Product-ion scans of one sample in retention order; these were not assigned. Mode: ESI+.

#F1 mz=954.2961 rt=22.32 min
m/z 312.098[2];311.097[5];239.075[20];238.079[25];237.079[100];223.063[3];207.068[3];163.060[5].

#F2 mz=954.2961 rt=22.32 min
m/z 905.131[100];904.255[17];903.062[2];683.111[5];682.152[3];609.173[2];311.118[2];239.111[4];238.017[5];237.008[16].

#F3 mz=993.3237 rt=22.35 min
m/z 963.201[3];933.695[5];905.542[5];904.931[100];830.927[21];817.040[12];757.009[4];742.909[6];728.873[2];683.036[7];622.966[2];549.082[3];534.850[3];327.119[3].

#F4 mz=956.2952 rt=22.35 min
m/z 313.095[4];312.099[3];311.097[5];241.072[3];240.077[9];239.075[52];238.079[42];237.079[100];225.057[2];223.064[4];207.069[4];163.060[5].

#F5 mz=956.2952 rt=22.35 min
m/z 907.154[100];906.449[23];905.118[2];685.154[4];684.130[3];683.117[3];239.015[7];237.982[6];237.037[10].

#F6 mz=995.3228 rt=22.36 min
m/z 957.729[3];935.487[4];925.276[3];907.100[100];906.001[11];905.052[7];879.688[8];833.061[32];821.389[3];819.204[16];817.156[3];812.702[3];773.024[4];743.971[3].

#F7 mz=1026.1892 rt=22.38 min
m/z 1009.909[17];994.004[100];993.338[18];919.940[2];905.949[31];905.016[6];831.927[4];817.945[4].

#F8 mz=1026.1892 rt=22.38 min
m/z 742.977[17];728.922[100];668.954[15];654.901[27];608.987[12];594.936[41];534.969[28];460.951[27];400.983[22];341.015[14];281.051[15];221.084[49];149.045[47];147.065[26].

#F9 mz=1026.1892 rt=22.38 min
m/z 1009.003[15];992.961[100];904.949[33];830.986[3];817.017[3].

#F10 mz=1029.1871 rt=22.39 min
m/z 1012.095[12];996.746[3];996.008[100];994.949[7];908.019[27];907.032[7].

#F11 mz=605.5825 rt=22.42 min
m/z 588.522[100];586.603[2];570.568[92];569.727[7];346.363[71];300.371[3];299.270[90].

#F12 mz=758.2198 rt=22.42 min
m/z 429.089[16];415.037[49];359.029[35];355.070[42];341.018[70];326.966[12];299.062[47];282.052[12];281.051[100];225.043[22];221.084[49];207.032[12];149.045[48];147.066[24].

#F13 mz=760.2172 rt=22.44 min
m/z 417.034[43];415.035[27];359.028[26];355.069[29];343.015[44];342.018[30];341.017[53];299.061[46];283.048[49];282.051[39];281.051[100];221.084[54];149.045[68];147.065[35].

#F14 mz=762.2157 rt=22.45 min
m/z 417.034[59];361.025[39];357.067[46];343.015[82];341.017[42];301.059[46];299.061[41];283.048[100];282.051[52];281.051[78];221.084[57];184.073[84];149.045[76];147.065[43].

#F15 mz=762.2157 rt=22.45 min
m/z 638.570[33];507.068[78];506.100[53];505.086[74];504.101[19];433.061[33];432.051[28];431.067[50];430.072[19];285.011[17];284.045[28];283.049[100];282.043[52];281.033[70].

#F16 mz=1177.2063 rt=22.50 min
m/z 1161.262[8];1160.626[11];1144.974[22];1143.053[100];1142.348[20];1128.987[75];1070.963[15];1055.037[20];1041.521[8];1040.822[83];1039.364[7];966.969[9];952.947[20];819.064[9].

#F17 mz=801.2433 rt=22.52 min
m/z 783.686[3];782.614[15];185.035[17];184.047[100].

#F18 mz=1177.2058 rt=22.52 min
m/z 1160.156[27];1143.908[10];1142.784[5];1142.124[100];1141.523[30];1128.010[61];1070.116[7];1053.973[20];1039.998[58];1039.212[12];965.972[16];951.917[12];877.824[5];818.084[7].

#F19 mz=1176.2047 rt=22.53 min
m/z 1158.773[11];1143.179[5];1141.108[100];1140.471[21];1127.121[52];1126.450[8];1085.994[4];1068.969[6];1052.983[19];1038.908[84];965.013[16];950.879[12];876.952[7];817.104[2].

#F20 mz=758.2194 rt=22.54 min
m/z 429.088[15];415.036[52];359.028[36];355.069[44];344.976[11];341.017[73];326.965[13];299.061[49];281.051[100];225.043[21];221.084[49];207.032[13];149.045[48];147.065[24].

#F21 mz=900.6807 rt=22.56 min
m/z 883.512[2];882.548[14];881.574[7];864.510[2];841.543[15];840.516[12];780.675[3];778.533[2];717.612[4];616.466[4];590.374[4];183.958[100].

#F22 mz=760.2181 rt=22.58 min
m/z 417.034[48];415.036[33];355.069[37];343.015[45];342.018[32];341.017[60];299.061[42];283.048[45];282.051[40];281.051[100];221.084[56];184.073[56];149.045[67];147.065[37].

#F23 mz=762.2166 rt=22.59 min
m/z 638.584[100];417.035[15];361.026[11];357.067[12];343.015[20];301.058[12];283.048[21];282.051[15];281.051[22];221.084[11];184.073[43];149.045[22];147.065[11];146.981[14].

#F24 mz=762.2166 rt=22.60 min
m/z 638.529[100];507.103[17];506.070[9];505.032[15];433.006[6];432.090[5];431.109[9];429.970[5];343.056[5];283.979[6];282.982[21];282.008[11];281.058[13];184.066[7].

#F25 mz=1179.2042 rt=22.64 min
m/z 1162.217[47];1161.605[34];1145.912[11];1144.221[100];1143.323[14];1130.167[65];1072.154[15];1056.065[16];1042.066[52];1041.366[11];967.982[18];954.093[11];908.271[7];880.306[7].

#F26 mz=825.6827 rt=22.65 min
m/z 807.586[7];766.550[23];765.582[12];764.601[2];198.100[3];185.021[7];184.005[100].

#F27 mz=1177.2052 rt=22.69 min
m/z 1161.164[100];1160.040[11];1145.085[16];1143.192[54];1128.981[60];1088.089[7];1070.706[11];1057.022[8];1055.061[27];1042.373[12];1041.014[67];1040.383[19];986.423[13];966.866[12].

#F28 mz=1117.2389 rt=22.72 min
m/z 1101.011[47];1083.060[20];1068.947[40];1011.106[40];1010.349[18];994.888[100];980.853[14];955.628[35];906.938[14];631.575[38];630.581[26];613.525[31];612.597[27];262.133[25].

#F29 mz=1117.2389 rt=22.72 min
m/z 746.331[3];736.225[3];656.576[3];630.625[5];614.613[5];499.447[3];280.264[9];264.268[13];263.256[10];262.252[100];250.253[13];221.083[3];219.923[3];145.051[3].

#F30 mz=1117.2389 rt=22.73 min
m/z 1100.013[18];1068.215[38];1010.013[44];994.073[84];993.161[14];980.132[15];955.822[23];954.713[31];906.075[15];792.577[10];631.686[20];630.608[100];613.726[14];612.608[64].

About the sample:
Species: Homo sapiens
Instrument: LTQ Velos ETD
Study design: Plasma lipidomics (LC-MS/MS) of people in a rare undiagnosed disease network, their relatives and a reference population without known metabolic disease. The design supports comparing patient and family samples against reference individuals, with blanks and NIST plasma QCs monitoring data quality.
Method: LC-MS/MS lipidomics positive mode
Material: blood plasma
Clinical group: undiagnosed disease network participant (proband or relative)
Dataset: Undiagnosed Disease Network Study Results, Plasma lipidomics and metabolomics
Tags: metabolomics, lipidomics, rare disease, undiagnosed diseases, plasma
